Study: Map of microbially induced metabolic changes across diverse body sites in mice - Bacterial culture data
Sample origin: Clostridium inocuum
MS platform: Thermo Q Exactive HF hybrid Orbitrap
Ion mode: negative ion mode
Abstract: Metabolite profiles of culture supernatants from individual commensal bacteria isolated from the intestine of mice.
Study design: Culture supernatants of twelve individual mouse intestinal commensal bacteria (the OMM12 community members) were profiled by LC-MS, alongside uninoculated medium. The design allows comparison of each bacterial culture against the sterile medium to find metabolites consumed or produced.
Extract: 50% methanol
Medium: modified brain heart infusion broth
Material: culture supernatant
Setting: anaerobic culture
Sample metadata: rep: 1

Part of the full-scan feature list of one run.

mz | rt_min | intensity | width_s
126.904 | 1.61 | 7.0e5 | 21
172.097 | 1.63 | 2.6e6 | 8
190.964 | 1.63 | 5.5e5 | 13
131.034 | 1.63 | 4.0e5 | 9
247.998 | 1.63 | 3.1e5 | 12
134.864 | 1.63 | 1.1e5 | 18
130.087 | 1.63 | 1.0e5 | 7
100.933 | 1.64 | 1.4e7 | 21
144.923 | 1.64 | 5.2e6 | 23
169.991 | 1.64 | 1.7e6 | 4
101.933 | 1.64 | 1.5e6 | 21
126.001 | 1.64 | 1.4e6 | 4
98.939 | 1.64 | 7.2e5 | 21
102.932 | 1.64 | 3.7e5 | 21
231.930 | 1.64 | 3.6e5 | 19
142.928 | 1.64 | 2.6e5 | 23
184.097 | 1.64 | 2.3e5 | 7
132.867 | 1.64 | 2.0e5 | 16
135.970 | 1.65 | 3.0e5 | 39
184.061 | 1.65 | 1.2e5 | 13
158.081 | 1.66 | 6.2e5 | 10
84.009 | 1.69 | 5.4e5 | 12
241.118 | 1.69 | 1.3e5 | 15
128.017 | 1.70 | 5.9e6 | 6
172.007 | 1.70 | 1.7e6 | 5
101.006 | 1.70 | 3.0e5 | 6
345.020 | 1.70 | 1.0e5 | 4
271.931 | 1.71 | 1.8e5 | 7
73.029 | 1.76 | 8.4e5 | 14
118.022 | 1.76 | 7.1e5 | 14
116.035 | 1.76 | 1.9e5 | 10
117.042 | 1.76 | 1.1e5 | 4
117.019 | 1.79 | 1.6e7 | 14
99.008 | 1.79 | 3.5e5 | 14
216.943 | 1.81 | 4.7e5 | 12
134.894 | 1.84 | 3.9e5 | 61
257.027 | 1.89 | 1.9e5 | 12
136.891 | 1.89 | 1.2e5 | 59
178.050 | 2.02 | 3.1e5 | 8
84.009 | 2.07 | 1.9e5 | 11
59.013 | 2.24 | 1.1e5 | 15
119.034 | 2.25 | 2.7e6 | 15
120.038 | 2.25 | 1.1e5 | 14
218.959 | 2.27 | 1.1e5 | 13
225.087 | 2.34 | 2.2e6 | 17
241.118 | 2.34 | 9.2e5 | 21
206.081 | 2.56 | 1.2e5 | 13
131.071 | 2.58 | 1.9e5 | 44
202.108 | 2.60 | 3.6e5 | 16
117.055 | 2.67 | 1.6e6 | 34
130.050 | 2.68 | 3.2e5 | 14
190.053 | 2.70 | 2.3e5 | 14
103.040 | 2.74 | 5.5e5 | 34
227.103 | 2.74 | 3.6e5 | 19
122.024 | 2.86 | 2.0e5 | 16
89.040 | 2.89 | 1.0e5 | 7
228.033 | 2.90 | 1.6e5 | 12
259.074 | 2.94 | 1.2e5 | 20
89.008 | 2.96 | 1.1e5 | 7
89.040 | 2.97 | 1.1e5 | 5
188.092 | 2.98 | 1.4e5 | 14
89.008 | 3.04 | 1.1e5 | 6
89.040 | 3.07 | 1.1e5 | 3
89.039 | 3.19 | 1.6e5 | 3
227.103 | 3.21 | 1.1e6 | 11
201.037 | 3.21 | 4.9e5 | 42
83.025 | 3.21 | 2.4e5 | 5
129.016 | 3.22 | 1.4e5 | 7
84.009 | 3.23 | 1.0e6 | 9
68.014 | 3.23 | 1.1e5 | 94
89.024 | 3.24 | 2.9e7 | 38
157.011 | 3.24 | 3.9e5 | 87
183.933 | 3.24 | 2.9e5 | 35
258.097 | 3.25 | 3.2e5 | 8
188.949 | 3.27 | 8.8e5 | 28
102.932 | 3.27 | 1.8e5 | 25
234.819 | 3.27 | 1.3e5 | 7
100.933 | 3.29 | 6.7e6 | 26
101.933 | 3.29 | 7.3e5 | 26
98.939 | 3.29 | 3.3e5 | 28
200.858 | 3.29 | 2.6e5 | 10
145.923 | 3.29 | 2.5e5 | 28
89.040 | 3.29 | 2.1e5 | 8
89.008 | 3.30 | 1.9e5 | 5
225.087 | 3.34 | 1.0e6 | 11
114.019 | 3.34 | 3.8e5 | 8
89.040 | 3.36 | 1.6e5 | 5
211.071 | 3.37 | 9.0e5 | 10
116.920 | 3.37 | 2.5e5 | 20
89.008 | 3.37 | 1.7e5 | 6
275.102 | 3.38 | 1.4e5 | 9
89.040 | 3.39 | 1.3e5 | 2
118.004 | 3.40 | 1.2e5 | 5
298.941 | 3.40 | 1.1e5 | 16
75.008 | 3.42 | 2.3e5 | 42
89.040 | 3.42 | 1.6e5 | 3
213.087 | 3.45 | 6.6e5 | 8
89.008 | 3.46 | 1.7e5 | 3
89.039 | 3.46 | 1.6e5 | 3
105.960 | 3.47 | 5.4e5 | 7
90.009 | 3.47 | 2.8e5 | 7
89.040 | 3.48 | 1.5e5 | 5
244.081 | 3.51 | 7.5e5 | 7
126.904 | 3.51 | 5.3e5 | 14
200.092 | 3.51 | 2.0e5 | 6
89.040 | 3.52 | 1.5e5 | 6
89.008 | 3.52 | 1.4e5 | 7
105.989 | 3.55 | 5.0e5 | 10
261.087 | 3.59 | 3.5e5 | 7
243.967 | 3.60 | 1.4e6 | 44
245.059 | 3.60 | 2.5e5 | 7
89.040 | 3.60 | 1.5e5 | 5
220.064 | 3.61 | 1.4e5 | 5
244.967 | 3.62 | 1.7e5 | 40
89.008 | 3.62 | 1.3e5 | 5
85.999 | 3.64 | 1.2e5 | 7
199.071 | 3.68 | 2.6e6 | 8
315.118 | 3.68 | 1.0e6 | 7
130.087 | 3.68 | 4.4e5 | 8
173.092 | 3.68 | 3.2e5 | 7
200.075 | 3.68 | 2.2e5 | 8
116.920 | 3.70 | 1.5e5 | 4
151.025 | 3.71 | 1.3e6 | 11
236.092 | 3.71 | 4.0e5 | 7
89.040 | 3.71 | 1.1e5 | 3
89.040 | 3.75 | 1.0e5 | 3
220.813 | 3.76 | 1.8e5 | 5
162.022 | 3.76 | 1.5e5 | 6
174.076 | 3.76 | 1.5e5 | 9
116.920 | 3.77 | 1.4e5 | 7
89.009 | 3.81 | 1.1e5 | 6
89.040 | 3.84 | 1.0e5 | 5
137.035 | 3.85 | 6.0e5 | 10
148.007 | 3.85 | 2.0e5 | 7
93.045 | 3.85 | 1.0e5 | 9
149.045 | 3.88 | 2.3e5 | 12
116.071 | 3.88 | 1.5e5 | 6
239.076 | 3.89 | 1.6e5 | 9
135.970 | 3.90 | 2.5e5 | 16
101.024 | 3.90 | 1.1e5 | 34
57.975 | 3.92 | 1.8e6 | 11
210.087 | 3.93 | 2.0e5 | 8
178.880 | 3.94 | 1.2e6 | 13
157.900 | 3.94 | 1.1e6 | 16
264.828 | 3.94 | 6.1e5 | 4
241.822 | 3.94 | 4.2e5 | 7
287.835 | 3.94 | 4.2e5 | 3
158.900 | 3.94 | 1.2e5 | 15
59.971 | 3.95 | 1.4e5 | 5
192.033 | 3.96 | 7.9e5 | 7
172.061 | 3.98 | 1.8e5 | 6
116.920 | 4.01 | 1.2e5 | 4
316.737 | 4.03 | 1.3e5 | 13
269.086 | 4.03 | 1.2e5 | 37
216.050 | 4.04 | 7.4e5 | 8
99.925 | 4.04 | 5.4e5 | 17
274.118 | 4.04 | 1.1e5 | 6
207.076 | 4.07 | 2.3e5 | 6
164.071 | 4.07 | 2.2e5 | 6
227.103 | 4.09 | 1.2e5 | 6
119.975 | 4.11 | 2.7e5 | 5
71.014 | 4.12 | 1.4e5 | 3
115.003 | 4.14 | 1.2e6 | 7
241.082 | 4.14 | 2.6e5 | 6
247.808 | 4.14 | 1.5e5 | 19
185.056 | 4.22 | 1.5e6 | 7
178.880 | 4.22 | 7.8e5 | 18
157.900 | 4.22 | 6.4e5 | 15
180.878 | 4.22 | 3.6e5 | 17
211.071 | 4.22 | 3.4e5 | 8
179.055 | 4.22 | 1.8e5 | 37
57.975 | 4.23 | 2.1e6 | 10
199.880 | 4.23 | 1.3e5 | 9
264.828 | 4.24 | 6.7e5 | 8
241.822 | 4.24 | 4.6e5 | 12
287.835 | 4.24 | 4.6e5 | 6
351.092 | 4.26 | 1.8e5 | 7
218.816 | 4.30 | 3.3e5 | 23
220.813 | 4.30 | 3.2e5 | 22
129.055 | 4.32 | 3.7e5 | 10
229.082 | 4.38 | 1.7e6 | 6
119.976 | 4.38 | 2.4e5 | 10
160.061 | 4.39 | 3.4e5 | 8
192.033 | 4.44 | 1.2e6 | 6
116.928 | 4.44 | 7.3e5 | 119
114.055 | 4.44 | 1.1e5 | 6
243.061 | 4.44 | 1.0e5 | 6
135.031 | 4.45 | 9.5e6 | 6
171.946 | 4.45 | 1.5e5 | 72
220.813 | 4.45 | 1.5e5 | 3
136.028 | 4.45 | 1.3e5 | 6
203.018 | 4.45 | 1.2e5 | 6
92.025 | 4.45 | 1.1e5 | 6
117.055 | 4.45 | 1.1e5 | 3
194.102 | 4.48 | 1.8e5 | 16
409.244 | 4.48 | 1.1e5 | 8
276.098 | 4.51 | 1.3e5 | 6
146.938 | 4.54 | 2.7e5 | 38
220.813 | 4.55 | 2.3e5 | 10
170.056 | 4.55 | 1.6e5 | 8
